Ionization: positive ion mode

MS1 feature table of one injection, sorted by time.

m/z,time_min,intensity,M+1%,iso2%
202.091,4.39,1.9e1,-,-
755.192,4.40,3.4e1,-,-
665.099,4.40,1.8e1,-,-
1434.301,4.41,2.0e1,-,-
792.198,4.41,1.3e1,-,-
159.962,4.41,7.6e0,-,-
340.562,4.41,7.1e0,-,-
841.137,4.41,4.3e1,-,-
1411.403,4.41,3.9e1,77,-
1597.282,4.41,9.1e0,-,-
819.199,4.42,4.9e1,-,-
801.198,4.42,3.9e1,55,-
840.128,4.42,3.0e1,-,-
1304.277,4.42,2.1e1,-,-
825.171,4.42,9.1e0,-,-
169.980,4.42,7.1e0,-,-
647.170,4.43,5.0e1,-,-
1302.265,4.43,4.8e1,-,-
785.197,4.43,2.4e1,-,-
102.013,4.43,9.5e0,-,-
102.019,4.44,1.1e1,-,-
111.023,4.46,2.7e1,-,-
579.175,4.46,4.7e1,-,-
110.019,4.47,1.4e1,-,-
580.161,4.47,1.3e1,-,-
114.974,4.47,1.2e1,-,-
111.983,4.48,1.8e1,-,-
468.241,4.48,9.1e0,-,-
801.224,4.51,4.5e1,-,-
514.900,4.52,1.2e1,-,-
145.927,4.52,9.4e0,-,-
596.168,4.53,5.3e1,-,-
279.176,4.55,4.3e1,-,-
111.022,4.55,3.4e1,-,-
155.003,4.57,2.6e1,-,-
758.216,4.57,3.6e1,-,-
171.991,4.57,9.1e0,-,-
112.018,4.59,1.7e1,-,-
102.094,4.61,2.5e1,-,-
163.132,4.62,1.5e1,-,-
145.934,4.63,1.2e1,-,-
577.167,4.63,2.5e1,-,-
611.161,4.65,2.1e1,-,-
324.126,4.66,1.8e1,-,-
100.511,4.66,1.4e1,-,-
154.996,4.68,2.1e1,-,-
305.985,4.68,1.7e1,-,-
148.056,4.68,1.5e1,-,-
331.158,4.69,4.9e1,-,-
577.156,4.73,3.1e1,-,-
100.508,4.73,9.0e0,-,-
110.020,4.74,1.5e1,-,-
115.967,4.74,1.5e1,-,-
128.953,4.76,4.9e1,-,-
596.191,4.76,1.6e1,-,-
156.968,4.76,8.9e0,-,-
114.976,4.77,1.0e1,-,-
186.959,4.78,3.3e1,-,-
625.183,4.78,1.2e1,-,-
112.018,4.79,1.5e1,-,-
115.964,4.79,1.5e1,-,-
207.065,4.81,1.9e1,-,-
258.900,4.82,8.1e0,-,-
186.956,4.83,2.4e1,-,-
111.990,4.83,1.7e1,-,-
375.004,4.84,4.4e1,-,-
165.055,4.84,2.1e1,-,-
158.005,4.84,1.7e1,-,-
428.074,4.85,2.4e1,-,-
856.154,4.85,2.3e1,-,-
803.882,4.85,2.1e1,-,-
169.978,4.85,1.0e1,-,-
855.135,4.85,5.1e1,-,-
795.125,4.85,5.1e1,-,-
854.133,4.85,4.5e1,-,-
143.964,4.85,1.1e1,-,-
148.056,4.85,8.1e0,-,-
1595.352,4.86,3.8e1,-,-
782.661,4.86,2.8e1,-,-
1511.408,4.86,2.1e1,-,-
777.124,4.86,1.6e1,-,-
110.017,4.86,1.2e1,-,-
798.678,4.87,1.7e1,-,-
177.057,4.88,5.2e1,-,-
793.189,4.88,4.8e1,-,-
826.133,4.88,3.9e1,82,-
797.665,4.88,3.5e1,-,-
787.211,4.88,1.8e1,-,-
776.982,4.88,1.4e1,-,-
115.967,4.88,1.2e1,-,-
414.068,4.89,1.9e1,-,-
824.654,4.89,1.0e1,-,-
184.988,4.90,9.1e0,-,-
625.181,4.90,1.9e1,-,-
595.170,4.92,4.6e1,-,-
641.191,4.92,1.1e1,-,-
114.965,4.93,1.0e1,-,-
159.966,4.94,1.1e1,-,-
102.092,4.95,2.2e1,-,-
596.181,4.96,1.9e1,-,-
581.150,4.96,1.7e1,-,-
115.962,4.96,1.4e1,-,-
111.517,4.96,8.1e0,-,-
495.126,4.97,1.2e1,-,-
142.963,4.97,9.2e0,-,-
671.189,5.00,4.9e1,-,-
114.976,5.00,1.3e1,-,-
624.284,5.01,3.6e1,-,-
110.017,5.01,1.4e1,-,-
569.325,5.03,3.1e1,-,-
102.013,5.03,7.5e0,-,-
331.085,5.05,2.4e1,-,-
655.195,5.06,4.4e1,-,-
595.180,5.06,4.1e1,-,-
595.168,5.07,2.8e1,-,-
115.966,5.07,1.3e1,-,-
341.141,5.07,1.2e1,-,-
559.166,5.07,9.1e0,-,-
478.109,5.11,1.4e1,-,-
111.981,5.12,1.7e1,-,-
159.968,5.12,1.3e1,-,-
139.987,5.12,1.1e1,-,-
177.055,5.12,9.1e0,-,-
147.042,5.12,7.1e0,-,-
130.968,5.13,5.7e1,-,-
552.254,5.13,4.1e1,-,-
102.094,5.13,1.8e1,-,-
624.273,5.13,8.1e0,-,-
111.521,5.13,7.1e0,-,-
114.972,5.14,1.3e1,-,-
594.270,5.15,3.9e1,-,-
802.231,5.16,3.4e1,-,-
114.968,5.16,1.5e1,-,-
112.017,5.17,2.3e1,-,-
115.963,5.17,1.6e1,-,-
655.181,5.17,1.1e1,-,-
639.206,5.18,4.2e1,-,-
185.983,5.18,9.1e0,-,-
128.956,5.18,3.9e1,-,-
110.020,5.18,1.5e1,-,-
171.991,5.18,1.3e1,-,-
154.997,5.19,2.3e1,-,-
169.979,5.19,1.8e1,-,-
186.956,5.20,3.1e1,-,-
503.203,5.20,1.8e1,-,-
111.985,5.20,1.5e1,-,-
137.991,5.21,7.8e0,-,-
158.008,5.22,1.6e1,-,-
112.015,5.23,2.2e1,-,-
123.047,5.23,1.0e1,-,-
105.035,5.24,2.3e1,-,-
171.996,5.24,7.1e0,-,-
128.955,5.26,4.6e1,-,-
112.961,5.26,1.1e1,-,-
787.203,5.29,8.7e0,-,-
1531.321,5.29,3.6e1,-,-
496.589,5.29,1.3e1,-,-
525.126,5.30,3.3e1,-,-
590.092,5.30,2.4e1,-,-
509.130,5.30,1.8e1,-,-
631.109,5.30,1.3e1,-,-
522.243,5.31,5.7e1,-,-
829.189,5.32,3.5e1,-,-
215.189,5.32,2.3e1,-,-
507.119,5.33,5.5e1,-,-
130.968,5.34,4.5e1,-,-
154.999,5.34,2.7e1,-,-
143.962,5.36,1.1e1,-,-
520.235,5.37,2.5e1,-,-
258.893,5.37,9.1e0,-,-
158.006,5.38,1.5e1,-,-
171.996,5.40,1.1e1,-,-
112.016,5.40,2.6e1,-,-
100.508,5.40,1.4e1,-,-
520.239,5.42,2.4e1,-,-
154.995,5.42,2.0e1,-,-
145.933,5.44,1.3e1,-,-
258.887,5.44,7.2e0,-,-
102.090,5.45,2.6e1,-,-
102.016,5.45,9.1e0,-,-
491.119,5.46,2.8e1,-,-
102.094,5.46,2.7e1,-,-
145.929,5.47,1.5e1,-,-
112.962,5.47,1.2e1,-,-
102.010,5.47,7.1e0,-,-
201.015,5.48,1.3e1,-,-
128.953,5.49,4.7e1,-,-
744.226,5.50,5.2e1,-,-
115.966,5.50,1.6e1,-,-
100.510,5.51,1.4e1,-,-
142.965,5.51,1.3e1,-,-
117.939,5.51,8.1e0,-,-
331.082,5.52,4.4e1,-,-
495.151,5.52,2.9e1,-,-
771.212,5.52,2.7e1,-,-
111.520,5.52,8.1e0,-,-
186.961,5.54,4.3e1,-,-
117.952,5.55,1.5e1,-,-
159.974,5.55,9.5e0,-,-
835.290,5.56,1.9e1,-,-
